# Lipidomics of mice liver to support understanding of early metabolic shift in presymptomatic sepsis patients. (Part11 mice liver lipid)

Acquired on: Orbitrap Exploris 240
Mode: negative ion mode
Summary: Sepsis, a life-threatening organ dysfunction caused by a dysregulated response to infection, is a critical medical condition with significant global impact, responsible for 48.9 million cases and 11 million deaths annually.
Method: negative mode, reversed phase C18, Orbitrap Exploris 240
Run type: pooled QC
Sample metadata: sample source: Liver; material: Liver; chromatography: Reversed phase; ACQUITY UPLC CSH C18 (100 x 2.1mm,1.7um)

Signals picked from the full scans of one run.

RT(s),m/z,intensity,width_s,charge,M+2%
180,713.069,3.5e5,13,1,-
180,473.270,3.2e5,3,1,-
180,740.019,1.9e5,10,1,-
180,783.038,1.7e5,6,-,-
180,388.874,1.5e5,17,-,-
181,631.078,3.5e5,4,1,73
181,954.282,2.6e5,5,1,-
181,964.310,2.5e5,3,1,53
181,482.166,2.2e5,3,-,-
181,791.124,1.8e5,3,-,-
181,658.099,1.8e5,3,-,-
181,729.995,1.7e5,8,-,-
181,792.124,1.6e5,3,-,-
181,484.163,1.5e5,3,-,-
181,255.233,1.4e5,5,-,-
181,641.107,6.5e5,4,1,45
181,505.051,4.8e5,3,1,32
181,373.045,4.4e5,4,1,22
181,467.190,2.9e5,4,1,-
181,299.027,2.5e5,5,-,-
181,417.207,2.0e5,3,-,-
181,416.074,1.9e5,4,-,-
181,418.071,1.7e5,4,-,-
181,310.857,1.5e5,16,-,-
181,431.033,1.5e5,3,1,-
181,384.161,1.4e5,4,-,-
184,234.761,1.8e5,8,-,-
185,256.955,7.7e5,10,-,-
185,341.049,3.1e5,5,-,-
185,651.103,8.7e5,3,1,38
185,210.950,8.2e5,9,-,-
185,299.002,3.1e5,7,-,-
185,785.090,3.0e5,3,1,55
185,862.086,2.0e5,3,-,-
185,219.845,1.7e5,5,-,-
186,991.419,1.5e5,4,-,-
187,483.169,2.9e5,7,-,-
187,709.095,2.7e5,5,-,-
187,545.272,2.0e5,3,-,-
187,632.078,2.0e5,3,-,-
187,859.111,1.8e5,3,-,-
187,517.277,1.7e5,3,-,-
187,493.205,1.6e5,7,-,-
187,781.095,1.5e5,3,-,-
187,297.047,1.2e6,5,-,-
187,655.068,1.1e6,3,1,53
187,224.027,3.8e5,5,-,-
187,492.195,3.5e5,7,-,-
187,225.025,2.7e5,5,-,-
187,298.047,2.6e5,5,-,-
187,241.056,2.4e5,5,-,-
187,701.074,1.8e5,3,1,-
187,299.043,1.6e5,5,-,-
188,315.075,6.8e5,5,-,-
188,240.059,3.4e5,5,-,-
188,502.223,3.1e5,5,1,-
188,505.051,2.9e5,5,1,38
188,288.936,2.9e5,51,1,-
188,717.105,2.3e5,5,1,48
188,859.457,2.1e5,4,-,-
188,403.306,1.8e5,4,-,-
188,457.297,1.4e5,5,1,-
188,722.598,1.0e6,3,-,-
188,445.275,7.7e5,5,1,-
188,421.226,7.6e5,4,1,-
188,325.184,7.1e5,5,1,-
188,311.169,6.6e5,5,1,-
188,393.277,3.9e5,3,1,-
188,297.153,3.6e5,4,1,-
188,541.257,3.6e5,5,1,-
188,339.200,3.6e5,4,1,-
188,808.573,3.2e5,3,1,-
188,322.887,2.9e5,27,-,-
188,265.148,2.7e5,4,-,-
188,277.184,2.6e5,4,-,-
188,291.200,2.1e5,4,1,-
188,731.066,2.0e5,4,-,-
188,857.461,1.8e5,4,1,-
188,281.249,1.8e5,4,-,-
188,739.567,1.8e5,3,1,-
188,603.228,1.8e5,4,-,-
188,447.063,1.7e5,5,1,24
188,305.215,1.6e5,4,-,-
188,732.066,1.6e5,3,-,-
188,570.211,1.5e5,5,1,-
189,299.026,6.9e5,5,1,14
189,371.066,6.2e5,5,1,14
189,242.943,4.0e5,52,-,-
189,523.252,3.8e5,5,1,-
189,255.233,3.5e5,3,-,-
189,443.223,1.9e5,5,-,-
189,248.900,1.9e5,5,-,-
189,406.308,1.9e5,3,-,-
189,463.113,1.8e5,6,-,-
189,338.859,1.5e5,12,-,-
190,597.077,3.2e5,3,1,32
190,482.166,1.0e6,7,-,-
190,484.162,6.1e5,7,1,19
190,518.143,3.7e5,3,-,-
190,631.078,3.4e5,3,1,74
190,785.093,2.2e5,3,-,-
191,493.242,5.8e5,6,1,-
191,709.095,5.1e5,3,1,-
191,221.025,4.7e5,15,-,-
191,520.140,3.5e5,3,1,32
192,757.075,1.4e6,3,1,41
192,744.047,7.0e5,3,-,-
192,754.076,5.1e5,5,1,39
192,746.045,4.8e5,3,1,-
192,684.061,5.3e5,3,1,76
192,711.071,5.2e5,3,1,44
192,341.049,2.8e5,3,-,-
192,694.091,2.0e5,3,-,-
193,710.049,5.6e5,3,-,-
193,699.106,5.0e5,3,-,-
193,676.029,4.5e5,3,-,-
193,678.028,2.0e5,2,-,-
193,639.140,1.9e5,2,-,-
194,674.128,1.1e6,3,1,44
194,700.020,8.6e5,5,1,87
194,735.997,5.0e5,3,-,-
194,375.042,3.7e5,5,-,-
194,697.109,3.6e5,3,-,-
194,567.088,1.2e6,4,1,35
194,463.095,9.8e5,4,1,-
194,737.993,5.9e5,3,-,-
194,1200.197,3.4e5,5,1,105
194,593.122,2.8e5,3,-,-
194,594.123,2.1e5,4,-,-
194,861.336,2.1e5,5,-,-
194,772.959,2.0e5,3,-,-
194,705.017,1.7e5,5,-,-
194,707.016,1.5e5,5,-,-
195,491.090,1.5e6,3,1,28
195,203.087,1.0e6,4,-,-
195,635.059,8.0e5,3,1,26
195,507.122,5.9e5,3,1,-
195,684.006,4.7e5,5,1,53
195,773.960,4.6e5,3,1,105
195,694.111,3.8e5,4,-,-
195,638.057,3.1e5,5,-,-
195,606.140,3.0e5,4,-,-
195,778.955,2.6e5,3,-,-
195,227.494,2.5e5,4,-,-
195,627.103,2.4e5,4,-,-
195,633.033,2.4e5,3,-,-
195,770.962,2.4e5,6,-,-
195,678.062,2.3e5,5,-,-
195,784.990,2.3e5,5,-,-
195,377.273,2.1e5,13,-,-
195,618.058,1.9e5,4,-,-
195,635.030,1.8e5,4,-,-
196,1124.188,1.5e6,3,1,96
196,623.109,1.3e6,4,1,56
196,663.995,1.3e6,5,1,31
196,650.131,9.9e5,4,-,-
196,203.074,6.7e5,4,-,-
196,668.033,6.5e5,5,1,-
196,730.039,5.2e5,4,1,-
196,683.006,5.1e5,5,-,-
196,201.071,5.1e5,3,-,-
196,701.085,4.9e5,4,-,-
196,720.010,4.9e5,5,1,70
196,694.034,4.6e5,3,1,-
196,748.044,4.2e5,4,-,-
196,695.111,4.0e5,4,1,-
196,703.083,3.9e5,3,-,-
196,702.087,3.8e5,3,-,-
196,749.043,3.3e5,5,-,-
196,664.082,3.0e5,5,-,-
196,658.004,2.8e5,4,-,-
196,513.071,2.5e5,4,-,-
196,665.084,2.4e5,4,-,-
196,690.115,2.4e5,5,-,-
196,709.021,1.7e5,4,-,-
196,677.027,1.6e5,8,-,-
196,937.372,1.6e5,5,-,-
196,232.764,1.6e5,10,-,-
196,376.042,1.5e5,5,-,-
196,649.129,1.3e6,5,-,-
196,595.100,7.5e5,3,1,-
196,693.035,6.3e5,5,-,-
196,719.091,5.8e5,5,1,-
196,783.988,2.4e5,4,-,-
196,1199.206,2.2e5,6,-,-
197,645.130,3.2e5,3,-,-
197,829.133,3.1e5,6,1,64
197,225.025,1.5e5,3,-,-
198,734.018,5.0e5,7,-,-
198,745.117,3.4e5,3,-,-
198,738.015,2.9e5,5,1,-
198,746.118,2.7e5,4,1,-
198,729.121,2.6e5,5,-,-
198,224.028,2.0e5,3,-,-
198,862.087,1.9e5,3,-,-
198,756.075,1.5e5,5,-,-
198,655.068,1.5e5,3,-,-
198,744.047,7.2e5,7,-,-
198,736.016,4.6e5,6,-,-
198,747.046,2.5e5,6,-,-
